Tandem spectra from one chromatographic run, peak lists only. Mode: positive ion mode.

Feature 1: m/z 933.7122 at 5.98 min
strong (>30%): 337.206 355.217 635.458 636.461
medium (5-30%): 261.103 299.141 319.197 338.210 343.222 356.220 373.227 637.468
weak (<5%): 243.090 320.203 335.130 337.120 339.213 355.155 357.220 359.204 374.227 475.176 476.180 584.258 631.428 633.264 635.333 636.391 638.456 639.457

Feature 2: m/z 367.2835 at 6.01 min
strong (>30%): 367.282
medium (5-30%): 85.026 86.096 97.025 105.071 109.099 114.011 153.072 167.943 172.956 176.000 195.066 217.112 239.170 243.078 246.988 247.128 251.187 256.070 281.141 297.156 298.266 323.182 337.119 351.195 365.140
weak (<5%): 296.135 313.203 332.216

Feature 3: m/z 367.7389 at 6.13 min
strong (>30%): 136.930 139.032 154.936 162.952 180.952 184.077 249.157 257.137 275.152 277.159 285.754 286.157
medium (5-30%): 81.071 84.945 85.027 95.075 145.947 155.177 158.042 163.019 209.118 233.178 244.027 245.071 258.047 268.143 275.231 277.294 277.723 279.143 295.174 298.168 333.687 348.708 363.215

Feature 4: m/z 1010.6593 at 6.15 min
strong (>30%): 459.251 518.324 519.327
medium (5-30%): 104.107 460.255 496.340 515.318
weak (<5%): 86.098 105.110 146.977 184.078 305.963 313.273 359.164 366.991 398.224 419.222 459.189 459.309 461.252 468.864 476.092 515.258 515.810 516.324 518.226 520.335 521.326 632.931 762.989 763.492 763.992 851.671 926.528 936.402 1010.645

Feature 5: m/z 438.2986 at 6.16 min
strong (>30%): 266.286 438.302
medium (5-30%): 155.020 227.201 228.202 267.288 285.296 306.676 364.328 378.661 389.212 395.266 399.016 399.406 420.288 421.322
weak (<5%): 104.935 140.068 158.972 175.076 175.115 198.017 266.022 294.122 299.260 336.115 349.223 363.720 365.269 385.020 385.310 394.297 414.003 418.254 421.292

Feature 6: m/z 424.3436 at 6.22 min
strong (>30%): 424.347
medium (5-30%): 85.027 95.086 273.163
weak (<5%): 85.050 123.077 134.996 140.065 161.131 180.990 181.163 184.075 191.106 193.166 235.985 246.233 251.088 263.027 293.954 299.154 307.078 323.123 331.215 339.216 346.879 363.238 365.139 365.271 377.216 422.274 422.327

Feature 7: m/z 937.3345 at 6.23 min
strong (>30%): 184.075 299.140 475.170 496.341
medium (5-30%): 104.106 112.008 241.134 269.122 271.135 292.140 297.123 298.944 300.141 325.156 344.162 396.654 457.159 460.284 474.808 474.853 476.184 497.346 518.316 585.264 626.143 693.858 706.951 740.892 759.321 761.304 762.298
weak (<5%): 281.114 441.296 457.097 459.275 519.336

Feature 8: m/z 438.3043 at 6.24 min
strong (>30%): 266.286 438.301
medium (5-30%): 123.115 155.009 198.053 267.291 284.295 364.262 377.140 395.263 397.266 420.288 436.291
weak (<5%): 151.096 180.016 214.122 232.833 261.098 284.075 285.176 297.105 313.053 339.217 339.289 353.180 357.095 360.367 362.788 375.236 380.317 384.213 390.101 398.210 399.241 422.289 422.345

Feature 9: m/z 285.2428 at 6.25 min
strong (>30%): 285.245
medium (5-30%): 83.084 85.065 85.103 94.053 95.086 104.108 135.115 136.933 147.119 149.009 153.126 165.165 171.139 181.055 210.965 211.958 218.053 218.986 229.208 239.122 240.033 241.135 247.236 254.194 263.012 266.286 268.278 268.307 275.179 276.840

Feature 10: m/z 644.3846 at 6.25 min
strong (>30%): 188.092 341.305 342.310 560.341 644.388
medium (5-30%): 109.030 122.060 134.059 140.072 215.027 236.963 243.030 277.066 285.062 294.063 313.274 317.064 336.083 338.253 339.153 339.291 340.403 344.650 374.673 375.245 388.261 401.184 401.225 404.279 463.214 486.147 494.285 519.338 607.341 608.351 626.354

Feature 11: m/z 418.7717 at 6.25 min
strong (>30%): 418.771
medium (5-30%): 104.079 104.108 137.179 155.016 162.089 168.042 180.961 184.078 186.078 215.076 256.116 266.117 267.890 268.150 277.149 285.148 288.161 291.144 303.185 304.192 314.207 321.191 323.235 331.211 349.247 357.263 375.143 377.160 395.200 410.759 416.188 416.345 416.394

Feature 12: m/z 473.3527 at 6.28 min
strong (>30%): 322.228 322.732
medium (5-30%): 112.028 217.128 223.049 303.182 323.231 359.213
weak (<5%): 85.103 121.034 123.117 130.040 131.001 149.011 158.007 167.023 198.119 218.126 226.127 267.167 285.144 285.176 285.243 322.139 322.171 322.664 323.183 323.727 324.214 342.748 377.225 378.230 468.204

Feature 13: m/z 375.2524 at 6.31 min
strong (>30%): 375.255
medium (5-30%): 85.029 111.080 122.035 123.040 126.030 151.146 171.790 174.094 193.115 195.021 195.130 195.170 197.093 205.129 226.193 227.093 232.748 276.277 282.095 283.260 299.204 304.187 330.696 334.144 337.197 339.224 355.192 373.284 373.367

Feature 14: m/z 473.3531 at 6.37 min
strong (>30%): 322.229 322.731
medium (5-30%): 112.028 149.011 217.129 303.185 323.228
weak (<5%): 81.074 95.088 121.035 131.003 173.034 211.208 223.049 227.131 241.068 285.177 304.192 307.186 321.198 321.241 322.150 322.880 323.731 324.217 331.203 331.235 339.213 342.741 343.237 357.228 359.206 360.220 377.226

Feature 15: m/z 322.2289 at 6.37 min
strong (>30%): 322.230
medium (5-30%): 95.086 112.026 131.003 149.011 211.203 217.128 223.048 226.130 267.173 283.268 285.171 285.242 303.187
weak (<5%): 81.069 83.083 85.103 89.866 96.089 149.134 167.012 167.027 191.035 196.166 214.110 247.232 265.251 286.248 290.043 304.260 315.221

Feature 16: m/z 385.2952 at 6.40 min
strong (>30%): 385.294
medium (5-30%): 303.184 304.184
weak (<5%): 93.031 118.920 126.087 133.970 143.115 150.137 159.115 161.094 169.051 198.009 216.206 230.140 259.125 282.277 298.128 313.276 314.045 314.163 319.086 325.176 330.184 341.166 341.192 359.207 361.229 366.342 368.391 375.251 383.706

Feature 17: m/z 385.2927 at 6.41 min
strong (>30%): 303.183 385.292
medium (5-30%): 97.095 109.102 110.062 110.894 170.049 228.970 260.128 285.173 306.244 316.987 322.127 325.000 325.226 335.183 339.223 341.203 343.374 345.246 358.273 367.284 367.342 376.227
weak (<5%): 320.296 325.251 358.240

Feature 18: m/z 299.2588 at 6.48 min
strong (>30%): 299.261
medium (5-30%): 81.070 95.085 97.100 107.084 109.101 111.118 125.131 141.127 157.126 199.166 245.228 253.254 263.237 281.250
weak (<5%): 85.101 111.081 115.082 121.104 123.118 126.139 134.107 142.129 151.149 161.134 163.147 165.129 179.142 193.157 207.173 222.231 235.242 254.257 264.235 282.251 282.279

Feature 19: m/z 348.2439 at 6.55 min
strong (>30%): 348.247
medium (5-30%): 84.872 85.012 97.104 98.109 111.078 112.029 121.036 131.004 136.061 136.116 149.012 149.135 151.086 153.119 196.118 211.128 223.038 230.135 265.183 284.097 287.049 294.186 299.240 301.207 311.191 311.257 312.274 324.064 329.203 330.202 330.262 340.121
weak (<5%): 182.017 237.209 245.100

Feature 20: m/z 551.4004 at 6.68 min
strong (>30%): 374.258 374.763
medium (5-30%): 131.000 149.009 184.074 197.127 206.123 243.146 263.231 337.206 338.200 341.201 371.225 374.194 375.264 376.757 548.367 549.381
weak (<5%): 81.070 106.055 130.042 177.114 195.075 250.184 312.034 335.180 355.204 356.240 370.352 373.722 374.139 375.991 393.230 425.267 503.024 548.411

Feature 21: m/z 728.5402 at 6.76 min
strong (>30%): 377.268
medium (5-30%): 337.211 374.259 374.764 378.272 551.397 551.904
weak (<5%): 319.200 355.216 374.807 375.260 379.264 552.406

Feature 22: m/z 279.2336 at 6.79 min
strong (>30%): 95.085 109.098 279.235
medium (5-30%): 81.068 91.052 99.078 111.117 117.071 122.106 123.116 124.114 137.114 149.022 149.094 155.103 161.118 164.918 177.165 184.068 195.140 196.063 204.061 205.084 209.158 217.983 223.014 228.978 236.177 243.210 245.231 258.051 258.108 260.713 261.224

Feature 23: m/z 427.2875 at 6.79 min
strong (>30%): 85.028 427.289
medium (5-30%): 98.109 132.968 137.132 144.103 156.149 170.855 183.032 197.090 200.170 201.232 226.953 233.142 248.137 265.257 269.167 304.312 311.215 311.297 326.204 337.211 359.250 365.225 365.272 367.285 372.087 376.328 378.198 385.163 396.736 406.818 424.351 424.765 424.832 425.367

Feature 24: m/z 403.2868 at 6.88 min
strong (>30%): 403.286
medium (5-30%): 82.946 109.091 142.971 149.128 184.070 197.081 200.953 209.118 241.038 244.225 283.114 290.160 305.294 313.229 313.256 327.197 342.283 359.268 380.991 382.086 401.267 401.298 401.350

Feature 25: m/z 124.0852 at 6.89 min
strong (>30%): 124.087
medium (5-30%): 108.118
weak (<5%): 84.045 106.106

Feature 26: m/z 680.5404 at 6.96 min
strong (>30%): 353.268
medium (5-30%): 350.259 354.271 515.400
weak (<5%): 112.029 223.050 231.145 350.762 351.260 515.902 516.402

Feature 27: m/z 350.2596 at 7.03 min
strong (>30%): 331.216 350.259
medium (5-30%): 112.028 121.035 149.018 167.025 223.050 231.146 239.239 240.240 295.200 313.210 313.269 314.279 332.223
weak (<5%): 85.101 86.104 95.085 111.119 112.124 123.031 223.023 233.144 247.141 257.219 267.122 275.257 296.196 314.218 318.936 330.268 332.304 333.300 339.411 348.333

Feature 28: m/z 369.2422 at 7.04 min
strong (>30%): 350.260
medium (5-30%): 112.027 112.149 223.049 231.142 313.206 331.217 350.765 351.264 359.262
weak (<5%): 95.084 99.017 109.101 113.024 121.032 123.110 131.003 135.072 139.074 177.088 225.159 266.256 292.061 301.141 308.173 309.277 310.284 312.880 332.158 332.225 349.217 351.201 352.265 359.777 367.165 367.212

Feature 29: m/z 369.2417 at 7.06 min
strong (>30%): 350.258 350.760
medium (5-30%): 109.102 112.029 118.106 121.033 123.115 125.062 130.061 137.008 148.991 149.011 191.178 223.049 231.145 235.087 295.190 308.161 309.279 313.207 331.221 332.218 349.224 351.243 359.262 363.281 367.241 367.278
weak (<5%): 131.005 207.083 309.206 310.283 357.234 367.141

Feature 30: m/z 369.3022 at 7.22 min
strong (>30%): 369.307
medium (5-30%): 85.066 121.102 123.073 177.090 187.126 203.185 324.365 367.142 367.238 367.266 367.372
weak (<5%): 309.283

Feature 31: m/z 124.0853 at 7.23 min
strong (>30%): 124.087
weak (<5%): 82.062 84.048 91.969 115.962 116.969

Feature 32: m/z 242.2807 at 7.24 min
strong (>30%): 85.099 88.076 113.964 130.988 145.059 153.133 230.162

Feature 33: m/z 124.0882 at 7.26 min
strong (>30%): 123.092 124.087
weak (<5%): 123.052 124.028

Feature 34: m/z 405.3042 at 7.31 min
strong (>30%): 405.301
medium (5-30%): 95.084 103.052 143.115 169.056 180.948 226.951 238.052 286.159 375.387 390.350 403.158
weak (<5%): 332.149 347.234 350.317

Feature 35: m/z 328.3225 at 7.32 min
strong (>30%): 328.326
medium (5-30%): 85.026 109.099 133.103 181.084 228.893 282.283 308.906 310.280 310.316 311.299 312.303 312.320 326.368
weak (<5%): 141.167 180.179 268.278 326.168 326.218

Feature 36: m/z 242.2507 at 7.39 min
strong (>30%): 242.251
medium (5-30%): 83.086 85.097 109.037 134.974 146.989 160.086 162.876 176.988 181.082 207.145 223.174

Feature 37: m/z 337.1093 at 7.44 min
strong (>30%): 337.107
medium (5-30%): 331.217 335.348
weak (<5%): 80.951 85.028 99.037 121.106 199.170 209.185 225.080 227.110 236.881 265.143 270.140 295.192 303.238 308.897 317.187 321.309 334.945 335.219 335.286

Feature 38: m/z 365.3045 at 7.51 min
strong (>30%): 365.305
medium (5-30%): 363.294
weak (<5%): 121.053 133.087 184.054 184.074 220.106 237.109 247.021 262.194 301.212 305.152 309.197 363.156 363.228 363.366

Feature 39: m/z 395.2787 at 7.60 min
strong (>30%): 395.280
medium (5-30%): 86.096 132.103 155.184 179.070 182.090 215.042 309.955 327.228 332.332 336.173 337.238 338.162 393.229 393.285
weak (<5%): 328.233 375.672 393.147

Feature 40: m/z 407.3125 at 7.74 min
strong (>30%): 407.316
medium (5-30%): 155.006 184.072 184.129 242.294 244.156 258.186 264.283 272.054
weak (<5%): 155.100 175.146 361.326 367.036 405.307

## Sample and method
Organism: Homo sapiens
Mass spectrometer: impact
This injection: method: C18 reverse phase, ESI positive, Maxis Impact HD; clinical group: healthy; material: feces; time: day 18; extract: ethanol-water (9:1)
Study: Malawi Legume Study
Tags: Stool, metabolomics
MassIVE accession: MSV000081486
